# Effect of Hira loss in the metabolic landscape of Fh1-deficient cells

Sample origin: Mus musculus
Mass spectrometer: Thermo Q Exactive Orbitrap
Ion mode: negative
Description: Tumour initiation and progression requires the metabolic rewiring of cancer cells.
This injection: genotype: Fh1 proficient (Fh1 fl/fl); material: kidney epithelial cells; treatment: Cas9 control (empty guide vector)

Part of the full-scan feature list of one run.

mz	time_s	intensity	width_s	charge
101.061	619	2.0e6	29	-
214.049	624	2.3e7	10	1
521.134	624	2.2e6	12	1
306.077	625	9.0e7	21	1
145.062	625	3.4e6	5	1
662.104	625	3.2e6	21	1
540.055	625	1.4e6	17	1
218.067	626	3.6e6	12	1
102.056	627	9.3e6	7	1
94.981	627	3.7e6	5	-
168.028	627	1.1e6	14	-
146.046	629	3.3e8	11	1
128.036	629	2.4e7	11	1
147.049	629	1.9e7	11	1
161.046	630	4.9e6	39	1
357.135	630	1.3e6	13	1
101.061	631	2.1e6	13	-
157.124	631	2.0e6	27	-
91.022	631	1.9e6	74	-
166.055	632	8.1e6	6	-
231.063	637	2.9e7	9	1
188.057	637	5.5e6	9	1
102.056	638	1.7e6	8	-
166.055	639	8.1e6	12	-
247.094	639	5.5e6	10	1
101.061	640	2.0e6	24	-
302.100	641	3.5e6	9	1
261.073	642	2.1e7	9	1
304.116	644	7.7e6	10	1
132.030	648	8.5e7	13	1
115.004	648	1.4e6	14	-
273.039	649	2.6e6	9	1
88.040	649	2.2e6	17	1
91.022	652	1.8e6	96	1
143.108	652	1.8e6	129	-
78.959	654	1.3e6	8	-
174.041	656	6.6e7	12	1
130.051	656	2.0e6	12	1
244.060	657	1.2e7	22	1
182.059	657	7.8e6	23	1
122.985	657	1.2e6	22	-
96.970	659	1.1e7	13	-
157.124	660	1.9e6	22	-
115.077	661	2.5e6	59	-
101.061	662	1.9e6	18	-
157.124	667	1.8e6	31	-
146.046	670	9.0e6	19	1
185.057	670	1.5e6	8	1
112.041	670	1.3e6	8	1
128.036	671	1.7e6	17	1
179.056	672	3.0e7	9	1
367.106	672	9.3e6	7	1
203.068	672	4.6e6	14	1
366.110	672	2.5e6	7	-
215.033	672	1.8e6	9	1
361.008	672	1.7e6	10	1
359.120	672	1.7e6	8	1
283.030	672	1.6e6	10	-
171.007	674	1.3e7	8	1
175.025	674	5.1e6	9	1
229.083	674	4.5e6	9	1
87.009	674	1.9e6	9	1
157.051	674	1.2e6	47	1
253.051	675	1.3e6	7	1
248.984	675	1.2e6	9	-
140.072	676	1.7e6	27	-
258.039	678	3.9e6	9	1
233.078	678	3.4e6	13	1
166.055	679	6.7e6	14	-
73.029	679	2.3e6	6	-
117.020	681	5.4e7	10	1
239.017	681	3.8e6	10	1
73.029	683	2.1e6	6	1
147.030	684	2.5e7	8	1
129.020	684	4.0e6	6	1
101.061	685	2.1e6	21	-
168.991	687	6.8e6	9	1
101.024	687	2.8e6	5	-
246.969	687	2.4e6	6	-
324.946	687	1.3e6	7	1
96.970	689	7.0e6	21	-
338.989	689	5.8e6	6	1
166.055	690	6.1e6	5	-
115.077	690	2.4e6	34	-
606.076	691	3.1e7	9	1
315.013	691	1.7e6	12	1
192.018	691	1.3e6	9	1
302.534	691	1.1e6	10	2
210.029	692	1.1e7	9	1
101.024	692	1.0e7	5	1
78.959	692	2.3e6	9	-
146.018	692	2.1e6	6	-
145.014	696	4.5e7	10	-
101.061	696	1.9e6	5	-
166.055	698	6.5e6	12	-
613.142	698	1.9e6	8	1
200.987	698	1.5e6	9	1
333.060	704	3.0e7	8	1
94.981	704	4.9e6	84	-
229.012	704	2.0e6	12	-
